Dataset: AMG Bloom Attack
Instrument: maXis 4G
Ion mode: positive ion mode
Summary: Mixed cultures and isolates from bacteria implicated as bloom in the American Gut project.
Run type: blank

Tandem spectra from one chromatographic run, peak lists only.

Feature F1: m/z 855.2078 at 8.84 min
  225.0473,13
  285.0112,25
  299.0632,32
  355.0688,19
  356.0782,10
  359.0298,11
  371.1012,35
  372.1018,24
  373.1042,15
  374.0915,10
  446.1150,12
  809.0109,15
  853.7021,16
  855.2030,100

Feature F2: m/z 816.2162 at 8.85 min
  149.0442,32
  213.0078,32
  229.0016,47
  239.0974,45
  254.9934,35
  256.9967,44
  286.0165,33
  299.0621,68
  355.0700,100
  679.4972,33
  771.6900,39
  772.6815,46
  812.6009,92
  813.6081,100

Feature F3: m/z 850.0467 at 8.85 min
  223.0699,7
  299.0608,13
  355.0695,8
  359.0277,7
  371.0956,19
  372.1037,10
  373.1002,9
  429.0805,6
  445.1140,14
  675.9847,12
  807.5237,6
  808.0004,100
  809.0023,19
  850.0587,8

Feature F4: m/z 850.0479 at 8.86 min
  225.0365,7
  243.9415,6
  245.9382,11
  246.9164,6
  247.9326,6
  299.0580,9
  319.9316,6
  359.9444,6
  543.9482,6
  675.9841,6
  805.5562,7
  807.9983,100
  809.0098,22
  850.0477,13

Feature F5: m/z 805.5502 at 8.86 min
  197.0114,31
  213.0056,53
  229.0031,54
  255.0004,24
  284.9533,35
  300.9513,77
  302.9637,57
  314.9713,44
  316.9486,38
  316.9808,38
  569.2560,32
  737.4491,40
  769.6739,25
  805.5510,100

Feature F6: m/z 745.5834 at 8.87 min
  224.9882,28
  238.9681,21
  240.9837,100
  241.9841,22
  242.9950,22
  254.9979,61
  256.9798,49
  257.0106,25
  258.9929,27
  509.2969,29
  663.4661,24
  677.4838,51
  678.4848,27
  745.5839,68

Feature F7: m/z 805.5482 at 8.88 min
  197.0122,41
  213.0079,57
  228.9998,29
  298.9703,31
  300.9491,94
  302.9671,78
  303.9672,37
  314.9705,36
  316.9477,58
  316.9802,67
  334.9564,29
  737.4565,46
  769.6728,44
  805.5481,100

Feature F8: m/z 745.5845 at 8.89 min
  224.9890,24
  240.9837,100
  241.9840,21
  242.9965,22
  254.9992,62
  256.9798,47
  257.0135,23
  258.9935,30
  270.9950,24
  274.9889,25
  509.2978,29
  677.4852,60
  678.4893,32
  745.5835,72

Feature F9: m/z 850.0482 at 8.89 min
  175.9882,6
  194.9975,7
  227.9268,4
  245.9362,8
  246.9173,3
  247.0129,3
  269.9353,3
  319.9333,3
  675.9857,6
  805.5510,7
  807.5472,5
  808.0012,100
  809.0072,18
  850.0537,11

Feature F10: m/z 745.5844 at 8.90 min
  224.9883,26
  240.9839,100
  254.9631,27
  254.9994,80
  256.9775,47
  257.0126,26
  258.9938,35
  270.9940,22
  274.9914,24
  509.2983,29
  663.4690,23
  677.4854,62
  678.4885,39
  745.5855,76

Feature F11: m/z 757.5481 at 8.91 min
  194.9920,24
  197.0134,30
  213.0074,49
  214.9836,27
  229.0022,32
  240.9848,34
  254.9981,100
  256.0012,27
  256.9803,26
  257.0138,30
  270.9939,31
  289.0082,19
  509.2982,38
  677.4886,31

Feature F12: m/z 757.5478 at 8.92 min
  197.0120,43
  213.0055,44
  214.9867,33
  229.0040,44
  238.9719,24
  239.0025,26
  254.9987,100
  256.9921,31
  257.0140,35
  270.9914,28
  339.0913,25
  509.2994,60
  677.4868,26
  757.5402,36

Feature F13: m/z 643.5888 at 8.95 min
  121.0124,10
  137.0085,17
  153.0035,18
  155.0193,21
  171.0141,54
  197.0129,12
  213.0073,10
  229.0019,12
  391.3076,30
  392.3079,12
  601.4834,28
  602.4905,25
  603.4848,8
  643.5891,100

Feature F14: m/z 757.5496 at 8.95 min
  197.0099,32
  198.9880,24
  213.0096,42
  228.9995,35
  247.0121,24
  254.9993,100
  256.9761,31
  257.0132,39
  270.9955,37
  339.0956,28
  509.2941,54
  510.2936,25
  677.4807,34
  757.5537,35

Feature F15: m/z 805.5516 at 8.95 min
  194.9971,51
  213.0089,55
  229.0014,59
  284.9592,42
  298.9691,35
  300.9474,100
  302.9604,84
  314.9612,47
  316.9476,77
  316.9812,60
  334.9559,38
  387.0596,38
  769.6688,41
  805.5529,71

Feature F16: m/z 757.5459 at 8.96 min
  194.9957,25
  197.0094,24
  198.9878,29
  214.9847,39
  229.0021,34
  239.0020,26
  240.9854,43
  255.0001,100
  256.0016,25
  256.9824,34
  257.0125,53
  270.9953,55
  273.0105,33
  509.2994,45

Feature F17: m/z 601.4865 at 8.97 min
  179.0021,8
  180.9803,9
  194.9965,17
  196.9751,7
  197.0118,31
  198.0121,6
  198.9916,21
  210.9916,9
  213.0070,31
  214.9864,20
  229.0015,34
  232.9965,7
  247.0116,17
  601.4867,100

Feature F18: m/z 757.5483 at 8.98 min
  194.9973,24
  197.0125,35
  213.0071,39
  229.0012,25
  239.0058,26
  240.9830,27
  247.0113,24
  254.9982,100
  255.9973,32
  257.0153,31
  270.9925,27
  509.2956,60
  677.4850,29
  757.5493,22

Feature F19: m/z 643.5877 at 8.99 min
  137.0087,18
  153.0038,18
  155.0177,20
  171.0133,53
  172.0141,9
  197.0130,16
  213.0074,14
  214.9886,9
  229.0014,14
  391.3050,20
  392.3058,12
  601.4855,47
  602.4873,21
  643.5870,100

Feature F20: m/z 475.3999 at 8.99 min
  121.0128,11
  137.0066,16
  153.0030,28
  155.0181,33
  171.0136,100
  172.0086,8
  223.1199,28
  239.1138,28
  240.1209,8
  391.3043,35
  392.3064,19
  433.2970,13
  473.3276,8
  475.3992,85

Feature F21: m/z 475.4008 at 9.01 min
  121.0160,16
  137.0046,24
  153.0014,25
  155.0186,39
  171.0130,96
  172.0145,18
  223.1171,33
  224.1007,9
  239.1173,11
  391.3051,22
  392.3097,9
  433.2913,11
  473.3514,11
  475.4000,100

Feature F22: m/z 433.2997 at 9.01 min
  194.9944,17
  196.9753,17
  197.0124,31
  198.9890,17
  213.0068,57
  214.0113,15
  214.9826,26
  229.0010,37
  232.9959,16
  247.0132,26
  267.0935,15
  281.1046,19
  282.1096,13
  433.2992,100

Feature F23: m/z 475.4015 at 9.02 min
  121.0148,16
  137.0061,35
  138.9983,12
  153.0033,19
  155.0176,16
  156.9975,19
  171.0139,97
  197.0088,12
  223.1170,33
  225.1209,11
  391.2995,18
  392.3057,14
  393.3056,15
  475.3994,100

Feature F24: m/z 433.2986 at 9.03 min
  179.0001,16
  180.9819,15
  194.9952,15
  197.0102,31
  198.9907,24
  213.0060,30
  214.9827,22
  229.0008,22
  233.0012,17
  247.0159,15
  267.0844,24
  281.1109,31
  282.1035,11
  433.3006,100

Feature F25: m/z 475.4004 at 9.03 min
  121.0137,13
  137.0089,16
  153.0013,23
  155.0173,14
  155.9928,6
  171.0139,33
  215.0014,7
  223.1179,23
  239.1121,9
  391.3061,33
  392.3145,9
  393.3055,6
  433.2892,8
  475.4004,100

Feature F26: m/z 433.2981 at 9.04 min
  194.9950,15
  196.9780,19
  197.0103,27
  198.9891,22
  213.0067,64
  214.9901,15
  216.9961,19
  228.9975,40
  230.0009,18
  232.9978,15
  247.0127,18
  267.0888,20
  281.1067,17
  433.3008,100

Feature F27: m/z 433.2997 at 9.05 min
  179.0037,9
  194.9971,13
  197.0109,25
  198.9917,17
  213.0061,42
  214.0032,8
  214.9874,19
  229.0019,31
  232.9970,8
  247.0084,15
  267.0902,14
  281.1064,21
  351.1805,7
  433.2993,100

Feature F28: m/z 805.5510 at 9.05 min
  164.9869,33
  197.0095,45
  213.0059,84
  214.9853,36
  229.0014,52
  254.9957,100
  300.9513,60
  302.9692,53
  314.9617,58
  316.9455,67
  316.9799,56
  737.4573,37
  769.6778,43
  805.5515,91

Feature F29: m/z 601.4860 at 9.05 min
  179.0013,11
  180.9802,10
  194.9963,16
  196.9761,9
  197.0114,29
  198.9919,18
  210.9909,8
  213.0063,32
  214.9859,21
  229.0024,32
  231.0157,7
  232.9968,11
  247.0123,16
  601.4872,100

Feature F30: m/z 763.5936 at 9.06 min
  194.9959,17
  197.0119,23
  198.9913,17
  213.0065,32
  214.9855,16
  229.0024,33
  247.0122,14
  433.2984,38
  434.3015,13
  601.4871,100
  602.4886,49
  603.4888,19
  745.5857,13
  747.5655,14

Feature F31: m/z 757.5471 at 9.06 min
  194.9952,24
  197.0120,29
  198.9917,27
  213.0063,39
  240.9824,30
  254.9998,100
  256.9790,29
  257.0088,35
  270.9924,45
  273.0087,30
  341.1103,23
  509.2976,29
  677.4819,28
  757.5449,25

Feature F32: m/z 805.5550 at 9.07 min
  197.0106,65
  229.0067,53
  247.0146,50
  255.0022,45
  284.9513,60
  300.9511,100
  301.9507,43
  314.9586,41
  316.9463,43
  316.9811,51
  569.2618,40
  737.4568,50
  738.4548,36
  769.6801,48

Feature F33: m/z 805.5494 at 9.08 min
  197.0120,33
  213.0070,42
  228.9999,47
  284.9499,28
  300.9505,59
  301.9544,41
  302.9648,62
  314.9677,54
  316.9463,37
  316.9799,33
  334.9604,31
  569.2627,29
  769.6639,41
  805.5493,100

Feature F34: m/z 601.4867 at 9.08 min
  179.0024,11
  180.9809,11
  194.9967,21
  196.9750,11
  197.0119,43
  198.9917,24
  210.9911,11
  213.0069,43
  214.9861,27
  229.0022,46
  230.0028,8
  232.9954,12
  247.0116,15
  601.4866,100

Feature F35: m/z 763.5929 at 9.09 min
  179.0023,15
  194.9951,21
  197.0111,35
  198.9910,19
  213.0067,41
  214.9866,21
  229.0017,35
  240.9837,17
  247.0119,16
  433.3000,45
  434.2995,15
  601.4877,100
  602.4894,50
  603.4865,25

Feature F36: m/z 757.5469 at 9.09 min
  194.9953,18
  213.0063,23
  214.9858,19
  229.0007,32
  239.0036,23
  240.9821,18
  252.9841,22
  254.9990,100
  256.0013,30
  257.0098,26
  270.9944,28
  509.2891,26
  677.4850,22
  757.5486,29

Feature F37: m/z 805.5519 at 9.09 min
  197.0128,85
  213.0041,65
  229.0030,75
  247.0125,67
  254.9997,64
  300.9509,100
  302.9630,97
  314.9644,71
  316.9453,84
  316.9754,67
  387.0592,52
  737.4597,48
  769.6796,55
  805.5535,99

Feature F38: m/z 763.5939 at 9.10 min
  194.9962,23
  197.0115,37
  198.9895,21
  213.0056,37
  214.9856,23
  229.0008,46
  247.0112,16
  255.0001,16
  433.2984,46
  434.2984,14
  601.4858,100
  602.4892,61
  603.4866,17
  747.5684,15

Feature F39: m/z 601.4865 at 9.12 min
  179.0014,10
  180.9806,9
  182.9951,8
  194.9957,18
  196.9753,9
  197.0116,33
  198.9913,22
  210.9907,9
  213.0063,34
  214.9863,21
  229.0015,31
  232.9959,10
  247.0120,18
  601.4863,100

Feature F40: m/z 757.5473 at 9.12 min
  197.0105,22
  213.0052,22
  214.9860,31
  229.0009,31
  239.0034,31
  240.9848,29
  252.9845,24
  254.9990,100
  257.0146,38
  270.9954,51
  509.2943,63
  510.2969,36
  677.4869,49
  757.5555,35

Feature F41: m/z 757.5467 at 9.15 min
  214.9841,19
  229.0027,24
  240.9864,22
  254.9989,100
  255.9992,18
  256.9805,18
  257.0118,34
  270.9953,34
  509.2972,59
  510.2997,20
  601.4857,18
  677.4813,33
  678.4892,19
  757.5471,40

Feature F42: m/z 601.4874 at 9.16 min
  179.0019,12
  180.9794,8
  194.9964,17
  196.9756,9
  197.0112,30
  198.9920,17
  210.9911,9
  213.0063,30
  214.9870,20
  216.9998,6
  229.0018,34
  232.9948,9
  247.0121,12
  601.4864,100

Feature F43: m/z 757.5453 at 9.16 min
  213.0081,25
  214.9864,20
  228.9996,21
  239.0044,23
  240.9854,32
  254.9990,100
  256.9799,18
  257.0131,38
  270.9953,42
  271.9970,18
  509.2945,76
  510.2973,29
  677.4815,36
  757.5474,53

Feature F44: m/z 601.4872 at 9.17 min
  179.0013,9
  180.9812,8
  194.9962,15
  196.9760,9
  197.0112,29
  198.9907,16
  210.9917,9
  213.0068,36
  214.9866,22
  229.0018,38
  230.0028,6
  232.9964,9
  247.0126,14
  601.4878,100

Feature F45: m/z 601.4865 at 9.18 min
  179.0016,9
  180.9811,10
  194.9962,17
  196.9755,8
  197.0112,31
  198.9911,16
  210.9899,9
  213.0075,30
  214.0075,7
  214.9860,18
  229.0026,32
  232.9979,8
  247.0121,13
  601.4867,100

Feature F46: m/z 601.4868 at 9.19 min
  164.9854,8
  179.0011,12
  180.9809,12
  194.9960,18
  196.9765,11
  197.0117,43
  198.9911,23
  210.9909,8
  213.0062,41
  214.9866,22
  229.0015,44
  232.9965,13
  247.0123,16
  601.4870,100

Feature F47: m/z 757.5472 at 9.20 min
  197.0136,20
  229.0000,22
  239.0063,17
  255.0004,100
  255.9983,20
  256.9832,21
  257.0121,31
  270.9954,37
  273.0126,19
  509.2962,78
  510.2975,35
  677.4805,31
  678.4890,26
  757.5490,45

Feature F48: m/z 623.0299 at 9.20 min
  243.9438,61
  245.9374,84
  246.9219,46
  247.9309,60
  287.9523,25
  289.9429,35
  331.9540,31
  351.9581,28
  393.9702,30
  475.9939,40
  477.9867,40
  540.0036,56
  558.0193,31
  623.0321,100

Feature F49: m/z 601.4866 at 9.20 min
  179.0008,9
  180.9816,7
  194.9956,17
  196.9763,8
  197.0122,31
  198.0128,6
  198.9910,19
  210.9917,8
  213.0065,34
  214.9863,23
  229.0017,31
  232.9966,10
  247.0121,19
  601.4867,100

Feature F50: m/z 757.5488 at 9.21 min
  197.0115,31
  229.0013,31
  239.0045,44
  252.9845,26
  255.0003,100
  255.9987,32
  257.0146,39
  270.9936,43
  509.2959,87
  510.2973,28
  601.4868,21
  677.4848,60
  678.4896,20
  757.5497,70

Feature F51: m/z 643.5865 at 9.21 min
  121.0131,28
  137.0077,31
  153.0038,41
  155.0165,44
  171.0144,92
  194.9924,25
  197.0123,36
  198.9905,23
  213.0064,37
  229.0018,45
  391.3017,24
  601.4861,82
  602.4932,62
  643.5881,100

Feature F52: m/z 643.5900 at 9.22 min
  121.0125,29
  137.0091,31
  155.0210,38
  171.0136,100
  197.0131,35
  213.0073,58
  214.9890,39
  229.0017,64
  232.9960,25
  391.3077,64
  601.4872,94
  602.4896,69
  603.4896,28
  643.5848,88

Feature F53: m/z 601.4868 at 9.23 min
  179.0015,10
  180.9802,10
  194.9965,19
  196.9768,10
  197.0118,30
  198.9918,22
  210.9918,11
  213.0065,39
  214.9869,20
  229.0017,38
  230.0005,7
  232.9971,10
  247.0130,17
  601.4874,100

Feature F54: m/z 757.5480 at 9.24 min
  194.9949,13
  229.0021,15
  239.0065,31
  252.9875,13
  254.9677,17
  254.9999,100
  257.0123,41
  270.9912,41
  339.0914,13
  425.2034,12
  509.2978,59
  510.2975,37
  677.4836,33
  757.5508,51

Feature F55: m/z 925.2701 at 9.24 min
  229.9207,3
  245.9367,6
  246.9207,4
  247.9327,12
  248.9184,3
  250.9100,3
  319.9315,3
  321.9293,4
  371.1011,3
  565.9602,3
  677.9759,8
  789.9895,10
  922.0086,100
  923.0126,20

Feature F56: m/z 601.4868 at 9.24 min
  179.0001,9
  180.9794,9
  194.9969,16
  196.9766,8
  197.0116,35
  198.0112,8
  198.9914,20
  210.9902,9
  213.0064,38
  214.9864,25
  229.0020,36
  232.9966,11
  247.0123,16
  601.4872,100

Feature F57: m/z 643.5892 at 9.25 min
  137.0069,20
  153.0028,28
  155.0195,29
  171.0133,61
  194.9948,14
  197.0111,37
  213.0072,27
  214.9856,27
  229.0019,27
  391.3052,35
  601.4855,100
  602.4886,55
  603.4840,30
  643.5876,88

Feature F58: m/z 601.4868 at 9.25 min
  164.9850,8
  179.0002,10
  180.9792,13
  194.9957,20
  196.9781,10
  197.0117,36
  198.9914,26
  210.9902,14
  213.0069,44
  214.9862,27
  229.0011,32
  232.9980,9
  247.0111,19
  601.4863,100

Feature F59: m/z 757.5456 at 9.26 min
  239.0042,29
  240.9863,18
  252.9820,18
  254.9994,100
  255.9994,20
  256.9823,27
  257.0159,37
  270.9945,35
  273.0109,23
  509.2983,75
  510.2997,36
  677.4863,51
  678.4830,23
  757.5458,49

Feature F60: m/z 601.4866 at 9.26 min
  179.0003,11
  180.9808,13
  194.9961,23
  196.9767,11
  197.0119,35
  198.9910,23
  210.9901,9
  213.0069,34
  214.9857,28
  229.0023,39
  231.0150,8
  232.9971,11
  247.0121,16
  601.4856,100

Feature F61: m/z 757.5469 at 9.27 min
  229.0030,28
  239.0041,28
  240.9849,21
  254.9988,100
  255.9998,23
  256.9817,16
  257.0134,26
  270.9933,34
  425.2008,15
  509.2975,53
  510.2992,28
  677.4855,36
  678.4868,16
  757.5510,43

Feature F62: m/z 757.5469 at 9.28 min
  229.0027,22
  239.0035,30
  254.9688,21
  255.0003,100
  255.9985,23
  256.9821,21
  257.0160,45
  270.9939,54
  273.0147,23
  339.0953,21
  509.2968,77
  510.2991,35
  677.4895,42
  757.5492,51

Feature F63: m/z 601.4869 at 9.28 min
  179.0010,7
  180.9801,10
  194.9962,20
  196.9772,10
  197.0115,38
  198.9912,21
  210.9898,8
  213.0069,33
  214.9867,20
  229.0015,39
  231.0157,8
  232.9970,11
  247.0117,18
  601.4871,100

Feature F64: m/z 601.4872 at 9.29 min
  179.0008,14
  180.9813,12
  194.9962,18
  196.9746,14
  197.0111,39
  198.9904,18
  210.9911,11
  213.0069,41
  214.9871,25
  216.9991,9
  229.0012,44
  232.9954,15
  247.0118,17
  601.4869,100

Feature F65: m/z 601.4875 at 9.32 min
  179.0019,10
  180.9800,10
  194.9959,19
  196.9765,9
  197.0110,28
  198.9919,21
  210.9916,10
  213.0065,34
  214.9873,17
  229.0020,32
  231.0165,8
  232.9969,10
  247.0121,15
  601.4871,100

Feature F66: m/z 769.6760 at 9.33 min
  179.0010,8
  180.9799,8
  194.9961,13
  196.9749,9
  197.0114,26
  198.9920,11
  213.0065,31
  214.9859,20
  229.0014,32
  230.0033,6
  231.0164,6
  232.9955,7
  247.0126,12
  769.6745,100

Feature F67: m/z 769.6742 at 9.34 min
  179.0012,8
  180.9796,6
  194.9960,11
  197.0116,23
  198.9916,16
  210.9906,9
  213.0056,30
  214.9855,16
  229.0011,28
  230.0020,6
  231.0138,7
  232.9978,9
  247.0129,14
  769.6755,100

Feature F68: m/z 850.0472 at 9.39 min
  182.9737,4
  245.9412,8
  248.9159,7
  317.9424,7
  319.9438,5
  339.9402,5
  451.9512,4
  543.9636,4
  563.9708,8
  655.9688,4
  675.9793,11
  807.9990,100
  809.0038,16
  850.0483,10

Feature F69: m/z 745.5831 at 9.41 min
  224.9885,30
  238.9679,23
  240.9834,100
  254.9613,23
  254.9993,78
  256.9806,43
  257.0115,29
  258.9936,32
  270.9944,31
  274.9914,28
  509.2968,28
  677.4854,52
  678.4879,24
  745.5853,58

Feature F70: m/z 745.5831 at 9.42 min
  238.9701,25
  240.9831,100
  241.9841,21
  242.9954,23
  254.9630,20
  254.9995,66
  256.9781,43
  257.0119,22
  258.9937,30
  270.9936,21
  274.9897,26
  509.2969,20
  677.4877,38
  745.5824,48

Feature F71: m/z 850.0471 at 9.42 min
  212.9184,3
  236.9668,4
  243.9407,5
  245.9376,7
  246.9193,7
  249.9034,4
  254.9619,4
  255.0007,4
  563.9688,3
  655.9681,5
  675.9806,11
  807.9988,100
  809.0044,13
  850.0541,6

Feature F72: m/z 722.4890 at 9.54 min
  147.1148,15
  307.1051,9
  327.0708,15
  363.1753,10
  439.2057,29
  495.2653,60
  496.2744,25
  551.3214,16
  552.3282,8
  607.3968,24
  663.4528,100
  664.4550,40
  685.4341,28
  720.4825,10

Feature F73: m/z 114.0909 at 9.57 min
  113.0564,3
  113.0934,3
  114.0907,100
  114.1312,8

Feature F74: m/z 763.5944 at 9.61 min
  196.9761,15
  197.0129,50
  198.9902,22
  213.0065,38
  214.9854,33
  229.0014,41
  240.9849,17
  433.2996,56
  434.2973,18
  601.4843,100
  602.4865,58
  603.4849,14
  745.5726,16
  747.5561,17

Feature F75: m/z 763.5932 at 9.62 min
  179.0032,25
  194.9974,29
  197.0105,44
  198.9911,29
  213.0060,46
  214.9866,39
  229.0005,52
  240.9847,26
  254.9997,25
  433.2997,44
  434.2983,22
  601.4858,100
  602.4866,66
  603.4958,21

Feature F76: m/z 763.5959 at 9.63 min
  194.9973,26
  197.0118,30
  198.9933,16
  213.0045,33
  214.9843,18
  229.0013,33
  247.0072,15
  255.0021,18
  433.2964,39
  434.3047,16
  601.4875,100
  602.4926,38
  603.4910,20
  747.5631,22

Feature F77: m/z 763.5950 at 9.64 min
  194.9964,17
  197.0108,22
  198.9907,18
  213.0089,29
  214.9888,21
  229.0003,22
  254.9962,17
  433.3001,54
  434.2982,33
  601.4875,100
  602.4914,44
  603.4866,25
  745.5826,19
  746.5874,15

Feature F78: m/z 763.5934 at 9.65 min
  194.9916,19
  197.0119,32
  198.9929,19
  213.0079,48
  214.9881,28
  229.0014,38
  247.0122,17
  254.9994,22
  433.2999,50
  601.4839,100
  602.4907,42
  603.4902,21
  745.5900,14
  747.5677,15

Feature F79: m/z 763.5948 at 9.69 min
  194.9940,31
  196.9751,15
  197.0115,55
  198.9906,19
  213.0060,48
  214.9855,22
  229.0022,52
  232.9977,18
  247.0101,18
  433.2973,47
  434.2992,18
  601.4856,100
  602.4894,37
  603.4839,18

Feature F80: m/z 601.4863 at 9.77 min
  179.0008,9
  194.9958,8
  196.9770,7
  197.0117,21
  198.9939,19
  213.0072,23
  214.0076,6
  214.9869,12
  217.0024,6
  229.0020,24
  231.0181,6
  247.0130,9
  281.1078,6
  601.4863,100

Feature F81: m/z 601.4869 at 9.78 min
  178.9998,9
  180.9797,6
  194.9951,11
  196.9764,5
  197.0102,21
  198.0105,5
  198.9926,13
  213.0056,22
  214.9858,18
  229.0006,22
  231.0153,6
  232.9943,7
  247.0097,11
  601.4846,100

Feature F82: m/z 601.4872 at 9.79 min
  178.9994,4
  180.9795,4
  194.9945,8
  196.9781,5
  197.0106,15
  198.9905,11
  210.9891,4
  213.0062,14
  214.9872,12
  229.0023,18
  232.9960,5
  247.0120,8
  281.1057,6
  601.4866,100

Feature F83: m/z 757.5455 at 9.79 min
  197.0110,15
  229.0021,15
  252.9856,16
  254.9635,21
  254.9979,100
  255.9953,14
  257.0112,20
  270.9935,31
  273.0087,18
  339.0888,14
  509.2924,35
  510.2971,21
  677.4844,29
  757.5364,17

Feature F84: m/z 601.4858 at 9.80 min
  178.9987,9
  180.9790,10
  182.9961,7
  194.9963,13
  197.0105,21
  198.9898,11
  213.0061,27
  214.0069,5
  214.9906,10
  217.0022,8
  229.0006,23
  232.9954,7
  247.0143,10
  601.4861,100

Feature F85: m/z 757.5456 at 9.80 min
  229.0020,19
  252.9825,17
  254.9649,16
  254.9987,100
  256.0032,20
  257.0094,36
  268.9786,21
  270.9945,39
  339.0948,18
  341.1116,16
  509.2957,38
  677.4827,31
  678.4853,18
  757.5527,22

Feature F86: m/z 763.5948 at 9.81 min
  180.9799,25
  196.9756,29
  197.0100,49
  198.9913,38
  210.9896,24
  213.0064,59
  214.9832,40
  229.0027,36
  247.0155,24
  256.9983,29
  433.3011,51
  601.4869,100
  602.4854,30
  747.5604,23

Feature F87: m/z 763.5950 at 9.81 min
  178.9991,21
  194.9951,30
  196.9747,21
  197.0101,30
  198.9902,22
  213.0073,45
  214.9863,26
  229.0018,47
  255.0031,18
  433.2986,45
  434.3008,19
  601.4871,100
  602.4918,59
  745.5817,21

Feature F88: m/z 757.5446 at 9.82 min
  197.0140,13
  239.0067,14
  254.9988,100
  255.9987,18
  256.9794,27
  257.0112,34
  258.0150,15
  270.9943,26
  289.0062,16
  339.0937,30
  509.3003,35
  510.2976,14
  677.4830,30
  757.5488,18

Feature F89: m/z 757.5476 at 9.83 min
  239.0050,17
  254.9993,100
  255.9945,12
  257.0121,34
  268.9805,13
  270.9952,18
  273.0103,22
  425.1997,14
  509.2920,48
  510.2949,17
  677.4806,33
  678.4836,19
  679.4861,22
  757.5516,29

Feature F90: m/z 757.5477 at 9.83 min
  213.0057,18
  252.9825,16
  254.9995,100
  256.0020,20
  257.0102,33
  270.9973,51
  271.9945,16
  273.0100,20
  289.0045,16
  509.2996,61
  510.3010,19
  677.4847,41
  678.4849,29
  757.5469,44

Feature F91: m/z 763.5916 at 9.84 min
  180.9780,34
  194.9974,44
  196.9794,23
  197.0105,77
  198.9889,37
  213.0051,69
  214.9864,53
  229.0029,100
  240.9820,27
  247.0100,24
  254.9998,37
  433.2990,52
  601.4860,97
  602.4897,55
